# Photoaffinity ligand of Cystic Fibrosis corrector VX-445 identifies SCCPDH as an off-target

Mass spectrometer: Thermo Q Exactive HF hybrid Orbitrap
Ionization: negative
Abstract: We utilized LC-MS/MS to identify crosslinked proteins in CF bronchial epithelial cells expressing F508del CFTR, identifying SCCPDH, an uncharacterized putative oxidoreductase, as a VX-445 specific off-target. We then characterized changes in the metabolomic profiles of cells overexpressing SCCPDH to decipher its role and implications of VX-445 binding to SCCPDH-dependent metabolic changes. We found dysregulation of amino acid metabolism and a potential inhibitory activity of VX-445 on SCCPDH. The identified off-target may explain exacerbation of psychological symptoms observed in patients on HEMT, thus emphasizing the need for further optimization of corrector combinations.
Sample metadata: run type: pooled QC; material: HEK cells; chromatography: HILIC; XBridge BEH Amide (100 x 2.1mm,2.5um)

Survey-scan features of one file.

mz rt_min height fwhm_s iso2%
476.074 8.30 5.3e4 4 -
134.017 8.30 4.0e4 10 -
636.146 8.30 3.5e4 6 -
217.012 8.30 2.9e4 8 -
481.013 8.30 2.8e4 7 -
354.993 8.30 2.6e4 4 -
308.080 8.30 1.9e5 7 -
302.052 8.30 1.4e5 6 -
87.009 8.30 9.5e4 3 -
667.081 8.30 4.0e4 6 -
111.008 8.30 3.8e4 3 -
141.018 8.30 3.4e4 3 -
168.990 8.30 7.7e4 6 -
359.996 8.30 6.7e4 5 -
341.004 8.30 3.8e4 6 -
278.993 8.30 2.8e4 3 -
417.000 8.31 2.8e4 3 -
401.005 8.31 2.8e4 7 -
413.025 8.31 2.7e4 4 -
101.024 8.31 2.7e4 6 -
138.984 8.31 2.3e5 2 -
351.070 8.31 1.5e5 4 -
167.996 8.31 1.3e5 4 -
102.056 8.31 7.3e4 5 -
125.024 8.31 6.4e4 4 -
220.987 8.31 4.3e4 8 -
211.005 8.31 3.5e4 5 -
188.981 8.31 3.3e4 16 -
390.029 8.31 2.6e4 6 -
367.105 8.32 8.4e4 4 -
291.049 8.32 4.8e4 4 -
374.114 8.32 4.6e4 4 -
185.006 8.32 3.6e4 12 -
431.016 8.32 3.5e4 3 -
367.003 8.32 3.5e4 11 -
697.105 8.32 3.4e4 3 -
141.019 8.32 3.2e4 3 -
128.034 8.32 2.5e5 4 -
277.033 8.32 1.2e5 4 -
249.055 8.32 8.6e4 3 -
675.123 8.32 6.4e4 4 -
166.974 8.32 5.2e4 5 -
168.980 8.32 4.3e4 5 -
165.040 8.32 3.8e4 2 -
99.009 8.32 3.3e4 6 -
343.006 8.32 2.6e4 7 -
195.050 8.33 1.9e5 7 -
116.928 8.33 1.4e5 7 -
175.072 8.33 9.0e4 4 -
321.066 8.33 6.3e4 5 -
110.984 8.33 5.3e4 4 -
396.046 8.33 2.7e4 6 -
347.053 8.33 1.2e5 4 -
87.009 8.33 9.8e4 2 -
572.258 8.33 7.0e4 4 -
94.995 8.33 5.8e4 11 -
273.979 8.33 4.8e4 5 -
247.093 8.33 4.6e4 3 -
252.994 8.33 4.3e4 13 -
145.061 8.33 4.2e4 4 -
261.003 8.33 4.1e4 8 -
86.516 8.33 4.1e4 4 -
652.212 8.33 3.7e4 4 -
319.984 8.33 3.5e4 3 -
368.999 8.33 3.0e4 7 -
128.996 8.33 2.7e4 13 -
185.056 8.34 6.6e4 3 -
115.003 8.34 5.3e4 17 -
147.048 8.34 4.0e4 5 -
449.105 8.34 3.0e4 3 -
117.018 8.34 2.8e4 4 -
152.996 8.34 2.5e4 15 -
235.003 8.34 5.7e4 12 -
242.052 8.34 5.5e4 8 -
550.131 8.34 2.6e4 4 -
418.183 8.34 1.8e5 4 -
229.083 8.34 9.7e4 4 -
308.099 8.34 9.2e4 5 -
193.035 8.34 8.2e4 4 -
201.135 8.34 3.9e4 5 -
399.010 8.34 3.0e4 13 -
536.096 8.34 2.5e4 4 -
275.089 8.35 2.5e5 3 -
348.060 8.35 7.3e4 4 -
518.069 8.35 7.0e4 4 -
445.981 8.35 4.4e4 4 -
466.014 8.35 3.2e4 6 -
311.000 8.35 2.5e4 7 -
693.120 8.35 1.4e5 4 -
114.055 8.35 7.6e4 4 -
135.029 8.35 6.7e4 10 -
216.098 8.35 3.7e4 4 -
351.008 8.35 3.2e4 8 -
414.043 8.36 1.8e5 5 -
217.029 8.36 1.5e5 6 -
293.081 8.36 1.5e5 4 -
409.067 8.36 3.8e4 3 -
136.964 8.36 2.6e4 8 -
132.029 8.36 2.2e5 1 -
715.102 8.36 5.9e4 4 -
482.031 8.36 3.4e4 5 -
688.173 8.36 2.7e4 5 -
233.078 8.37 1.1e5 3 -
444.033 8.37 7.5e4 5 -
174.955 8.37 1.3e5 50 -
106.041 8.38 1.3e5 1 -
90.010 8.38 6.4e4 176 -
225.018 8.38 5.1e4 4 -
670.093 8.40 6.6e4 4 -
128.034 8.41 9.0e4 2 -
324.032 8.42 1.2e5 7 -
391.016 8.44 4.0e4 6 -
647.065 8.44 3.6e4 4 -
387.114 8.44 3.5e4 9 -
236.023 8.46 1.0e5 7 -
88.040 8.46 8.5e4 9 -
122.984 8.50 2.8e4 11 -
132.867 8.51 1.1e5 6 -
195.050 8.51 9.8e4 3 -
211.006 8.52 2.9e4 3 -
421.005 8.54 1.1e5 4 -
444.033 8.55 5.8e4 9 -
595.949 8.55 2.8e4 5 -
158.925 8.55 1.2e5 1 -
378.013 8.55 4.2e4 9 -
791.905 8.56 2.7e4 9 -
280.036 8.57 9.9e4 10 -
693.927 8.57 3.0e4 10 -
134.864 8.57 7.9e4 37 -
134.865 8.57 5.0e4 36 -
671.945 8.57 4.8e4 8 -
132.867 8.58 1.5e5 1 -
542.797 8.58 3.2e4 10 -
268.983 8.58 2.8e4 8 -
158.925 8.59 1.9e5 2 -
444.820 8.59 5.8e4 13 -
586.855 8.59 5.8e4 5 -
132.867 8.59 1.2e5 1 -
475.989 8.59 1.1e5 10 -
573.967 8.59 9.1e4 9 -
769.922 8.59 3.6e4 7 -
98.974 8.60 6.5e4 7 -
80.963 8.60 3.1e4 7 -
412.882 8.60 2.5e5 11 -
128.034 8.60 9.1e4 11 -
132.867 8.61 1.2e5 3 -
510.859 8.61 1.1e5 9 -
196.894 8.61 8.1e4 15 -
112.985 8.61 1.6e5 1 -
259.022 8.61 5.6e4 6 -
294.927 8.61 3.1e4 7 -
261.073 8.62 2.1e5 7 -
158.925 8.62 1.8e5 4 -
488.877 8.62 1.5e5 6 -
314.905 8.62 1.6e5 15 -
229.011 8.62 4.6e4 2 -
706.815 8.62 3.4e4 6 -
356.999 8.62 3.4e4 7 -
608.837 8.63 5.6e4 8 -
630.819 8.65 3.3e4 12 -
347.040 8.66 2.2e5 6 -
112.985 8.66 1.8e5 3 -
132.867 8.67 1.2e5 2 -
112.985 8.68 1.9e5 2 -
532.841 8.68 4.5e4 15 -
216.928 8.69 9.4e4 37 -
445.017 8.69 8.2e4 6 -
198.917 8.69 2.7e4 36 -
434.864 8.70 3.4e4 12 -
152.002 8.71 3.4e4 6 -
313.044 8.72 1.9e5 6 -
411.021 8.72 8.3e4 6 -
275.089 8.74 5.8e4 5 -
138.984 8.77 5.3e4 24 -
326.989 8.78 7.9e4 7 -
211.001 8.78 3.9e4 8 -
112.985 8.79 2.1e5 6 -
174.955 8.79 1.1e5 2 -
229.012 8.80 2.4e5 6 -
219.062 8.81 5.2e4 5 -
132.867 8.82 1.5e5 24 -
318.076 8.82 2.7e4 4 -
343.914 8.83 3.3e4 6 -
291.943 8.84 2.2e5 6 46
289.982 8.84 4.5e4 6 -
231.931 8.87 1.3e5 76 -
246.073 8.87 7.8e4 5 -
426.013 8.89 4.7e4 5 -
187.941 8.90 3.4e4 69 -
112.985 8.90 2.2e5 16 -
419.107 8.91 3.1e4 6 -
321.130 8.91 9.5e4 6 -
253.050 8.93 3.2e4 5 -
273.038 8.93 6.5e4 12 -
174.040 8.93 6.1e4 9 -
398.026 8.98 7.1e4 7 -
405.092 9.05 1.8e5 5 -
174.955 9.07 1.4e5 20 -
93.046 9.11 3.4e4 8 -
252.039 9.12 5.9e4 8 -
467.035 9.12 3.0e4 7 -
174.107 9.12 4.8e4 6 -
391.040 9.12 2.9e4 6 -
195.051 9.12 1.6e5 11 -
131.082 9.13 2.1e5 6 -
271.081 9.13 2.7e4 5 -
210.028 9.15 6.8e4 9 -
229.046 9.16 5.5e4 6 -
247.057 9.16 1.8e5 6 -
280.104 9.17 3.4e4 5 -
450.173 9.18 6.9e4 5 -
231.027 9.18 5.2e4 6 -
174.955 9.26 1.5e5 8 -
241.012 9.26 1.2e5 5 -
338.989 9.26 2.8e4 6 -
322.045 9.27 2.0e5 8 -
174.955 9.27 1.6e5 6 -
420.022 9.27 4.3e4 8 -
195.050 9.29 1.2e5 3 -
460.028 9.30 5.6e4 7 -
422.088 9.30 9.3e4 6 5
194.946 9.32 1.5e5 9 -
356.999 9.32 8.0e4 27 -
132.867 9.33 1.1e5 6 -
112.985 9.34 2.2e5 19 -
132.029 9.34 4.5e4 7 -
135.029 9.34 3.1e4 6 -
213.085 9.34 3.0e4 5 -
132.867 9.34 1.2e5 1 -
164.956 9.34 5.1e4 85 -
336.888 9.35 3.2e4 36 -
115.003 9.35 3.2e4 14 -
171.006 9.37 1.2e5 5 -
225.099 9.37 4.6e4 6 -
336.051 9.38 2.6e4 4 -
195.050 9.38 2.3e5 4 -
392.013 9.38 3.5e4 4 -
112.985 9.40 2.2e5 3 -
131.082 9.44 5.3e4 7 -
260.026 9.44 2.9e4 23 -
371.015 9.44 4.1e4 6 -
334.126 9.47 3.7e4 5 -
258.038 9.51 2.2e5 5 -
549.168 9.58 3.8e4 6 -
784.152 9.60 3.7e4 6 -
194.946 9.62 1.5e5 29 -
387.010 9.63 2.7e4 12 -
348.001 9.64 1.4e5 5 -
289.033 9.66 1.4e5 11 -
132.867 9.68 1.5e5 21 -
136.862 9.68 4.2e4 37 -
91.030 9.74 3.0e4 101 -
343.091 9.77 5.6e4 7 -
342.088 9.78 2.4e5 8 -
134.046 9.79 1.2e5 12 -
112.985 9.80 2.2e5 46 -
347.003 9.83 5.8e4 5 35
275.125 9.87 2.1e5 6 -
174.955 9.88 2.0e5 33 -
373.102 9.88 3.8e4 6 -
261.109 9.91 9.7e4 6 -
106.041 9.92 7.1e4 4 -
192.928 9.92 5.3e4 20 -
449.153 9.92 5.2e4 5 -
146.923 9.93 5.4e4 21 -
711.092 9.95 4.1e4 4 -
782.063 9.95 2.9e4 7 -
761.084 9.95 5.1e4 6 -
730.091 9.96 4.5e4 6 -
158.978 9.96 8.2e4 64 -
760.080 9.97 2.0e5 6 -
73.569 9.97 7.7e4 6 -
475.090 9.97 2.6e4 6 -
111.008 9.97 2.6e4 2 -
993.659 9.97 2.6e4 3 -
112.936 9.98 1.0e5 5 -
662.605 9.98 4.7e4 4 -
235.003 9.98 2.6e4 15 -
290.968 10.00 2.9e4 6 -
195.051 10.00 1.4e5 34 -
149.936 10.01 7.4e4 16 -
147.920 10.01 2.6e4 15 -
884.171 10.02 8.6e4 4 10
195.051 10.02 1.5e5 1 -
323.983 10.02 2.5e4 7 -
193.926 10.02 7.2e4 17 -
443.128 10.03 3.6e4 5 -
133.013 10.03 1.2e5 14 -
319.043 10.03 6.8e4 6 -
134.027 10.03 3.5e4 6 -
243.042 10.05 7.2e4 8 -
223.064 10.05 2.8e4 5 -
481.090 10.05 3.3e4 5 -
111.008 10.06 3.6e4 12 -
341.019 10.06 4.5e4 7 -
90.010 10.08 6.5e4 124 -
356.999 10.10 5.8e4 9 -
195.050 10.10 1.0e5 1 -
93.009 10.12 2.7e4 127 -
174.955 10.13 2.4e5 19 -
132.867 10.20 1.2e5 5 -
533.106 10.20 5.0e4 6 -
134.865 10.20 4.3e4 14 -
164.956 10.20 3.6e4 13 -
134.864 10.21 6.0e4 15 -
314.906 10.22 3.1e4 11 -
136.862 10.23 3.2e4 12 -
132.867 10.23 1.2e5 7 -
338.067 10.23 5.3e4 5 -
216.928 10.23 3.9e4 11 -
191.019 10.25 2.3e5 4 -
112.985 10.25 2.1e5 1 -
78.959 10.26 2.5e5 4 -
174.956 10.26 2.3e5 3 -
112.985 10.26 2.0e5 6 -
613.141 10.27 2.4e5 4 5
558.065 10.27 8.4e4 7 -
174.955 10.29 2.3e5 1 -
160.975 10.29 2.0e5 1 -
159.979 10.29 1.8e5 1 -
160.982 10.30 5.6e4 1 -
89.024 10.31 2.1e5 1 -
132.980 10.31 6.8e4 1 -
89.024 10.32 2.4e5 2 -
132.980 10.32 1.1e5 1 -
392.905 10.33 2.9e4 5 52
289.949 10.33 1.4e5 3 28
262.930 10.33 8.7e4 4 64
304.909 10.33 6.2e4 6 -
89.024 10.34 2.2e5 1 -
500.920 10.34 1.1e5 4 -
235.926 10.34 6.0e4 6 -
307.907 10.34 4.4e4 5 -
614.901 10.34 2.6e4 3 -
278.925 10.34 7.0e4 9 -
501.921 10.34 6.5e4 4 -
502.917 10.34 6.0e4 4 -
226.966 10.34 5.1e4 10 -
192.939 10.34 3.9e4 9 -
175.968 10.35 6.0e4 5 -
276.960 10.35 2.6e4 6 -
190.928 10.35 7.9e4 18 -
148.949 10.35 5.1e4 9 -
244.964 10.35 3.5e4 5 -
390.934 10.35 2.7e4 4 -
89.024 10.36 2.3e5 3 -
116.985 10.36 1.4e5 8 -
164.944 10.36 1.1e5 11 -
288.936 10.36 5.2e4 10 -
742.801 10.36 2.6e4 4 -
210.950 10.37 1.4e5 11 -
86.994 10.37 6.5e4 4 -
120.954 10.37 3.5e4 8 -
98.956 10.37 1.1e5 1 -
427.499 10.37 2.8e4 4 -
362.507 10.37 2.7e4 5 -
788.031 10.38 6.0e4 5 -
337.022 10.38 5.1e4 4 -
274.963 10.38 6.7e4 4 -
404.496 10.38 5.3e4 4 -
173.925 10.38 3.0e4 8 -
393.511 10.38 7.6e4 4 -
617.561 10.38 7.3e4 4 -
276.954 10.38 5.8e4 6 -
392.896 10.38 5.2e4 4 -
651.048 10.38 3.6e4 3 -
70.999 10.38 2.5e4 7 -
370.508 10.39 8.4e4 4 -
102.988 10.39 7.5e4 8 -
336.521 10.39 1.7e5 4 -
394.510 10.39 3.0e4 2 -
617.060 10.40 1.4e5 4 -
100.933 10.40 3.3e4 7 -
396.990 10.40 2.9e4 1 -
506.876 10.40 2.6e4 3 -
212.938 10.40 2.5e4 4 -
278.915 10.40 2.0e5 5 27
136.939 10.40 9.3e4 5 -
371.009 10.40 3.9e4 4 -
120.944 10.40 3.8e4 4 -
404.997 10.40 3.2e4 5 -
151.521 10.40 2.5e4 6 -
262.902 10.41 6.3e4 3 -
194.927 10.41 6.0e4 2 -
430.476 10.41 4.0e4 4 -
337.520 10.41 2.9e4 3 -
704.043 10.41 4.7e4 4 -
609.083 10.41 3.2e4 6 -
405.495 10.41 3.1e4 4 -
726.012 10.41 3.0e4 4 -
210.940 10.41 1.9e5 5 -
161.979 10.41 5.7e4 8 -
262.912 10.41 3.3e4 6 -
330.877 10.41 2.7e4 4 -
396.489 10.42 4.6e4 4 -
97.959 10.42 4.3e4 5 -
115.991 10.42 3.0e4 5 -
116.928 10.42 6.5e4 100 -
422.470 10.42 2.5e4 2 -
194.927 10.43 6.2e4 3 -
